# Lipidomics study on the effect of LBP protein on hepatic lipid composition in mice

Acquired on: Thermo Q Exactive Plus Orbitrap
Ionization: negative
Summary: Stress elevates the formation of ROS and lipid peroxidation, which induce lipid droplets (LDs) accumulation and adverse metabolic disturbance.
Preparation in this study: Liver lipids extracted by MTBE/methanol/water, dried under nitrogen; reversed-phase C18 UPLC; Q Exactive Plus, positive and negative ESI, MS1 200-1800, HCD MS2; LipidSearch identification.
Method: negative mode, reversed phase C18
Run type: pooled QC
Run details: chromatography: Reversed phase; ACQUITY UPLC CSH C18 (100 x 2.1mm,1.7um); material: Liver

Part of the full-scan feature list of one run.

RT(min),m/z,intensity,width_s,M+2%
9.56,760.5291,1.1e6,7,-
9.56,265.1478,7.3e5,7,-
9.56,293.1757,7.1e5,19,-
9.56,709.5056,6.6e5,4,-
9.56,687.4978,5.2e5,10,-
9.56,820.5116,5.0e5,5,-
9.56,1582.1210,4.9e5,7,-
9.56,816.5179,4.4e5,6,-
9.56,836.5826,3.6e5,6,-
9.56,208.0645,2.6e5,7,-
9.58,439.3792,1.2e6,7,-
9.58,814.5974,9.7e5,7,-
9.58,729.5279,8.8e5,7,-
9.58,1486.0863,4.7e5,5,-
9.58,1026.2548,4.7e5,5,-
9.58,1025.2568,4.5e5,5,-
9.60,1612.1523,9.8e5,5,70
9.60,1482.0913,5.8e5,7,-
9.60,1457.0781,3.4e5,5,-
9.60,1589.1473,2.6e5,8,-
9.60,1524.0992,2.6e5,10,-
9.63,1510.1649,1.0e6,5,-
9.63,715.5732,6.6e5,7,-
9.63,838.5570,2.4e5,13,-
9.63,787.5469,1.9e5,8,-
9.65,1535.1765,6.1e5,5,-
9.65,769.5480,5.9e5,11,-
9.65,934.6479,5.6e5,5,-
9.65,271.2278,3.2e5,53,-
9.65,1508.1047,2.1e5,5,-
9.65,216.9967,1.9e5,36,-
9.67,801.6140,2.9e5,10,-
9.69,582.5112,1.5e6,6,-
9.69,842.5935,1.0e6,6,29
9.69,863.5647,4.4e5,5,-
9.69,1638.1695,4.3e5,6,-
9.69,796.5498,2.8e5,5,-
9.71,201.4008,1.2e6,6,-
9.71,821.5700,4.2e5,5,-
9.73,701.5142,2.9e5,6,-
9.73,297.2435,2.4e5,45,-
9.75,713.5128,4.9e5,6,-
9.78,855.6919,1.3e6,8,-
9.80,795.5754,1.3e6,6,-
9.80,213.9054,1.0e6,8,-
9.80,327.2329,4.0e5,25,-
9.82,827.6297,5.7e5,6,-
9.84,791.1364,4.8e5,9,-
9.89,696.4869,8.2e5,5,-
9.89,838.5588,4.8e5,11,-
9.91,890.4661,6.4e5,8,-
9.93,862.5971,1.4e6,4,-
9.96,1590.1663,6.0e5,8,48
9.98,207.9050,1.3e6,8,-
9.98,820.5614,9.3e5,8,51
9.98,904.5938,6.4e5,7,-
9.98,249.9776,6.0e5,11,-
9.98,873.6027,2.3e5,5,-
9.98,848.5832,2.1e5,7,-
10.00,281.2488,3.1e5,13,-
10.00,279.2329,3.0e5,14,-
10.00,206.9723,2.3e5,7,-
10.02,858.6172,7.3e5,8,-
10.02,1685.1764,3.4e5,7,-
10.02,295.2276,1.8e5,8,-
10.02,789.5526,1.8e5,9,-
10.04,754.5396,7.6e5,5,-
10.06,1502.1143,1.4e6,7,-
10.06,827.5660,1.1e6,7,-
10.06,801.5670,8.5e5,7,-
10.06,784.5092,6.1e5,5,-
10.06,235.9258,3.4e5,12,-
10.09,679.4971,2.8e5,7,-
10.09,751.5442,2.5e5,11,-
10.11,780.5557,1.1e6,12,-
10.11,788.5467,5.8e5,18,-
10.11,1526.1163,3.4e5,8,-
10.14,767.1554,6.9e5,9,-
10.16,864.6156,7.0e5,9,-
10.16,1556.0660,5.2e5,8,-
10.18,383.7725,4.8e5,5,-
10.20,766.1531,1.4e6,9,-
10.20,303.2329,5.5e5,12,-
10.22,762.5683,1.2e6,8,-
10.22,453.3948,1.1e6,7,-
10.22,265.1478,8.6e5,9,-
10.22,661.5058,8.3e5,4,-
10.22,885.5484,5.7e5,17,-
10.24,866.6264,6.9e5,4,-
10.27,1578.1489,1.3e6,5,44
10.27,788.5814,5.1e5,5,-
10.29,838.5963,1.2e6,5,-
10.29,924.5974,9.1e5,4,-
10.29,249.9778,8.9e5,7,-
10.29,879.5973,5.7e5,25,-
10.29,214.1520,4.4e5,5,-
10.29,216.9968,2.1e5,21,-
10.31,850.5595,1.5e6,17,-
10.31,826.5603,1.3e6,24,-
10.31,756.5535,6.1e5,5,-
10.31,829.5789,2.2e5,28,-
10.33,1518.0892,1.5e6,5,47
10.33,842.4643,1.1e6,8,19
10.33,743.6060,6.7e5,8,-
10.33,800.5590,6.6e5,11,-
10.33,743.6443,3.9e5,8,-
10.33,279.2328,3.6e5,107,-
10.33,1261.8178,3.0e5,8,-
10.33,1528.1277,2.6e5,7,-
10.33,853.5754,1.9e5,16,-
10.35,1494.0870,6.7e5,5,49
10.35,742.9062,5.2e5,8,-
10.35,929.4738,2.8e5,11,-
10.35,1508.0672,2.5e5,5,-
10.35,1462.1231,2.3e5,5,-
10.35,283.2642,1.3e5,17,-
10.38,1548.1002,4.9e5,5,47
10.38,1566.1470,3.0e5,5,-
10.38,872.5000,1.7e5,8,-
10.40,724.5288,1.3e6,7,23
10.40,882.5830,6.0e5,4,-
10.40,841.6467,5.7e5,7,-
10.42,660.5585,5.2e5,4,-
10.42,828.5731,4.9e5,21,-
10.42,509.4568,2.9e5,5,-
10.42,886.5553,2.7e5,11,-
10.42,913.6007,2.6e5,7,-
10.42,748.5264,2.1e5,12,-
10.42,747.5176,2.0e5,11,-
10.42,925.6018,1.7e5,9,-
10.42,295.2278,1.7e5,17,-
10.44,705.5127,1.1e6,8,-
10.44,675.4764,7.6e5,5,-
10.44,728.5146,7.3e5,8,-
10.44,739.4246,5.2e5,5,-
10.44,704.5213,2.6e5,11,-
10.44,661.5064,1.7e5,8,-
10.44,813.5430,1.6e5,11,-
10.44,715.4242,1.4e5,8,-
10.44,206.9722,1.2e5,38,-
10.44,491.3600,1.2e5,20,-
10.47,862.6088,1.3e6,5,18
10.47,265.1478,1.1e6,12,-
10.47,738.5096,1.0e6,12,-
10.47,610.5425,9.3e5,7,-
10.47,764.5226,8.8e5,20,-
10.47,1099.2728,8.7e5,4,95
10.47,714.5089,7.2e5,12,-
10.47,722.5138,3.7e5,9,-
10.47,239.0594,3.2e5,5,-
10.47,390.8704,1.9e5,35,-
10.47,313.0786,1.6e5,5,-
10.47,718.5314,1.5e5,9,-
10.49,818.5719,1.0e6,8,-
10.49,613.5168,9.5e5,5,-
10.49,711.5212,7.9e5,7,-
10.49,208.0645,6.5e5,11,-
10.49,740.5229,4.7e5,21,-
10.49,550.5205,4.3e5,5,-
10.49,796.5859,4.1e5,4,-
10.49,878.5157,3.1e5,8,-
10.49,788.5235,2.9e5,17,-
10.49,686.5739,1.8e5,7,-
10.49,858.5252,1.8e5,9,-
10.49,572.4827,1.7e5,8,-
10.49,667.4979,1.6e5,8,-
10.49,608.5267,1.3e5,14,-
10.49,749.5332,1.2e5,11,-
10.49,1524.1014,1.1e5,9,-
10.49,223.1335,8.8e4,23,-
10.51,754.5318,8.2e5,8,-
10.51,848.5424,5.8e5,7,-
10.51,866.6285,5.5e5,8,-
10.51,765.4415,4.5e5,8,-
10.51,766.4523,3.6e5,7,-
10.51,844.5477,3.4e5,7,-
10.51,1233.7344,2.8e5,20,-
10.51,899.5841,1.9e5,11,-
10.51,601.5163,1.8e5,8,-
10.51,480.3097,1.5e5,9,-
10.51,887.5601,1.3e5,11,-
10.51,227.1284,1.2e5,20,-
10.51,908.5988,1.1e5,8,-
10.51,311.2018,1.0e5,12,-
10.51,599.5034,9.0e4,8,-
10.53,762.5450,4.0e5,5,-
10.53,574.4984,3.4e5,11,-
10.53,814.5964,2.1e5,11,-
10.53,730.5764,1.7e5,5,-
10.55,626.5373,4.2e5,6,-
10.55,810.6004,4.0e5,7,-
10.55,892.4807,3.0e5,6,-
10.55,1537.1056,1.9e5,7,-
10.55,928.5306,1.6e5,6,-
10.55,243.1963,1.1e5,19,-
10.55,213.1129,1.0e5,40,-
10.55,216.0066,1.0e5,6,-
10.57,674.5133,8.0e5,7,-
10.57,912.5955,4.3e5,7,-
10.57,1560.0990,2.0e5,6,-
10.57,301.1659,1.9e5,9,-
10.57,616.5088,1.6e5,7,-
10.57,211.1521,1.3e5,7,-
10.57,932.6420,1.3e5,7,-
10.57,693.5136,1.2e5,8,-
10.57,1580.1577,9.8e4,7,-
10.57,211.1579,7.6e4,6,-
10.60,906.6236,1.3e6,7,-
10.60,779.5726,7.3e5,20,-
10.60,1562.1160,3.5e5,7,60
10.60,950.6106,3.3e5,7,-
10.60,868.4803,1.7e5,7,-
10.60,1606.1782,1.5e5,6,-
10.60,220.6560,1.2e5,5,-
10.60,739.5471,9.3e4,8,-
10.62,836.5426,1.4e6,7,17
10.62,904.5296,1.7e5,7,-
10.62,892.6458,1.7e5,5,-
10.62,1456.8898,1.3e5,5,-
10.62,521.4940,1.1e5,10,-
10.64,622.5425,7.3e5,7,-
10.64,858.6153,5.4e5,8,-
10.64,926.6129,2.5e5,7,-
10.64,612.5142,9.6e4,8,-
10.67,850.4696,4.9e5,7,-
10.67,786.6099,4.2e5,5,-
10.67,1520.1040,2.9e5,7,44
10.67,1519.0960,1.7e5,7,-
10.67,1544.1041,1.5e5,7,60
10.67,703.5381,1.3e5,5,-
10.67,750.9171,1.2e5,8,-
10.67,232.9314,1.0e5,35,-
10.67,808.5076,8.5e4,8,-
10.69,848.5434,7.2e5,7,-
10.69,1502.0958,7.0e5,5,51
10.69,1532.1060,4.1e5,5,-
10.69,844.5485,3.3e5,7,-
10.69,740.6045,2.1e5,7,-
10.69,937.4784,2.0e5,5,-
10.69,1534.1107,2.0e5,5,-
10.69,886.5165,1.6e5,5,-
10.69,1528.1145,1.4e5,8,-
10.69,223.0973,7.7e4,7,-
10.71,816.6130,1.4e6,8,11
10.71,1159.7201,1.0e6,19,26
10.71,908.6378,4.0e5,14,-
10.71,1209.7331,2.9e5,19,-
10.71,676.5468,2.8e5,5,-
10.71,800.5514,1.8e5,9,-
10.73,629.4814,1.4e5,5,-
10.73,283.1914,1.1e5,39,-
10.73,243.1599,9.5e4,34,-
10.73,1133.7042,8.2e4,12,-
10.78,874.5800,1.3e6,7,-
10.78,201.6480,4.1e5,7,-
10.78,746.5731,2.5e5,9,-
10.78,703.5087,1.8e5,13,-
10.78,201.8989,1.8e5,7,-
10.78,201.6539,1.7e5,7,-
10.78,261.1341,1.0e5,20,-
10.80,705.5125,1.5e6,7,-
10.80,988.6955,5.5e5,7,-
10.80,704.5147,4.3e5,7,-
10.80,897.6328,3.7e5,7,-
10.80,894.6228,3.0e5,7,-
10.80,713.5363,1.6e5,15,-
10.80,207.4113,1.4e5,7,-
10.82,655.4974,1.1e6,7,29
10.82,962.6806,1.1e6,5,21
10.82,871.6187,9.7e5,7,-
10.82,467.4104,7.0e5,11,-
10.82,743.6044,5.4e5,7,-
10.82,677.4925,4.9e5,7,-
10.82,870.6239,4.6e5,8,-
10.82,1591.2402,4.3e5,7,50
10.82,200.9073,3.3e5,7,-
10.82,1594.1979,2.4e5,8,47
10.82,651.4761,2.3e5,5,-
10.82,661.5064,2.1e5,7,-
10.82,793.5992,1.7e5,5,-
10.82,201.1581,1.5e5,5,-
10.82,200.9128,1.4e5,7,-
10.82,1617.2534,1.3e5,5,-
10.82,1151.2515,1.1e5,7,-
10.82,723.5174,1.1e5,5,-
10.82,201.0764,1.1e5,5,-
10.82,524.2780,1.0e5,17,-
10.82,311.2016,8.5e4,8,-
10.84,731.5278,1.5e6,5,-
10.84,687.5213,4.4e5,7,-
10.84,986.1695,1.9e5,9,-
10.84,969.5874,1.6e5,11,-
10.84,968.5837,1.5e5,15,-
10.84,225.1129,9.4e4,38,-
10.84,328.2362,8.9e4,31,-
10.84,773.5375,8.4e4,7,-
10.87,208.1519,1.2e6,8,-
10.87,1620.2146,1.2e6,7,62
10.87,208.4027,6.2e5,8,-
10.87,208.1582,5.1e5,8,-
10.87,822.5803,3.3e5,9,59
10.87,208.4090,2.6e5,8,-
10.87,832.1670,1.7e5,5,-
10.87,849.5982,1.5e5,9,-
10.89,788.5609,1.0e6,7,-
10.89,772.5869,7.2e5,8,-
10.89,833.7046,3.6e5,7,-
10.89,1689.2075,1.4e5,7,-
10.91,908.6408,6.7e5,8,27
10.91,598.5426,6.7e5,5,-
10.91,1643.2689,4.6e5,5,68
10.91,1582.1798,4.2e5,5,60
10.91,1014.7109,4.2e5,7,-
10.91,803.5785,4.0e5,7,-
10.91,876.5938,3.3e5,7,-
10.91,971.6629,3.0e5,4,-
10.91,824.5430,1.4e5,22,-
10.91,230.0205,9.0e4,17,-
10.91,895.5012,8.9e4,7,-
10.91,241.1806,8.8e4,12,-
10.93,923.6481,1.1e6,8,16
10.93,862.5578,1.0e6,8,15
10.93,614.5193,5.6e5,5,-
10.93,1188.7461,5.3e5,25,-
10.93,816.6199,4.7e5,8,-
10.93,795.6412,4.4e5,7,-
10.93,213.9150,4.3e5,7,-
10.93,1605.2334,3.6e5,5,-
10.93,214.1659,2.3e5,7,-
10.93,213.9215,1.7e5,7,-
10.93,1556.1578,1.2e5,12,-
10.93,296.4347,8.5e4,19,-
10.96,988.6960,1.5e5,5,-
10.96,845.6299,1.4e5,8,-
10.96,861.6719,1.2e5,6,-
10.96,641.4649,1.1e5,5,-
10.96,363.8759,8.5e4,5,-
10.98,897.6329,3.4e5,7,-
10.98,836.5403,3.2e5,15,-
10.98,876.6267,2.8e5,5,-
10.98,687.4693,2.4e5,7,-
11.00,926.6109,4.0e5,8,-
11.00,722.5500,4.0e5,8,-
11.00,1235.7469,7.9e4,7,-
11.02,740.6057,8.2e5,5,-
11.02,760.5643,2.6e5,4,-
11.02,999.6823,2.5e5,9,-
11.02,934.6546,2.1e5,4,-
11.02,712.5901,1.5e5,7,-
11.02,257.1757,7.8e4,27,-
11.05,627.4774,1.3e6,5,-
11.05,888.6171,1.0e6,8,-
11.05,1207.7173,8.2e5,13,-
11.05,691.4261,7.1e5,7,-
11.05,868.6486,4.9e5,7,-
11.05,739.5118,4.6e5,16,-
11.05,823.5902,4.4e5,5,-
11.05,765.5263,3.5e5,14,-
11.05,998.1984,3.4e5,8,-
11.05,986.6733,2.9e5,11,-
11.05,642.5672,2.9e5,10,-
11.05,715.5128,2.8e5,14,-
11.05,972.6660,2.0e5,5,-
11.05,748.5275,1.8e5,16,-
11.05,452.2781,1.5e5,13,-
11.05,858.5264,1.3e5,7,-
11.07,592.3653,1.1e6,9,-
11.07,890.6275,1.0e6,8,-
11.07,875.1372,5.8e5,4,-
11.07,708.6151,5.2e5,5,-
11.07,715.5784,4.1e5,7,-
11.07,635.5420,3.6e5,7,-
11.07,281.2485,2.5e5,184,-
11.07,678.5862,2.2e5,5,-
11.07,387.1145,1.6e5,10,-
11.07,844.6067,9.5e4,12,-
11.09,678.5299,1.4e6,5,-
11.09,884.6393,1.0e6,8,-
11.09,709.4582,8.1e5,7,-
11.09,649.5537,6.2e5,7,-
11.09,301.2244,5.6e5,10,-
11.09,724.5202,5.5e5,7,-
11.09,790.5761,4.5e5,8,-
11.09,788.5228,3.6e5,13,-
11.09,327.2329,3.3e5,77,-
11.09,844.5476,3.0e5,6,-
11.09,646.4621,2.6e5,8,-
11.09,618.5268,2.6e5,8,-
11.09,652.5543,2.1e5,5,-
11.09,311.2015,1.4e5,25,-
11.09,209.0680,1.1e5,18,-
11.11,786.5300,6.7e5,5,-
11.11,1237.0520,3.0e5,5,-
11.11,1234.7366,1.3e5,14,-
11.11,277.1444,1.3e5,12,-
11.11,325.1842,1.2e5,16,-
11.13,901.6268,1.2e6,6,-
11.13,688.5892,5.8e5,5,-
11.13,813.5855,3.5e5,5,-
11.13,1211.3882,3.4e5,4,-
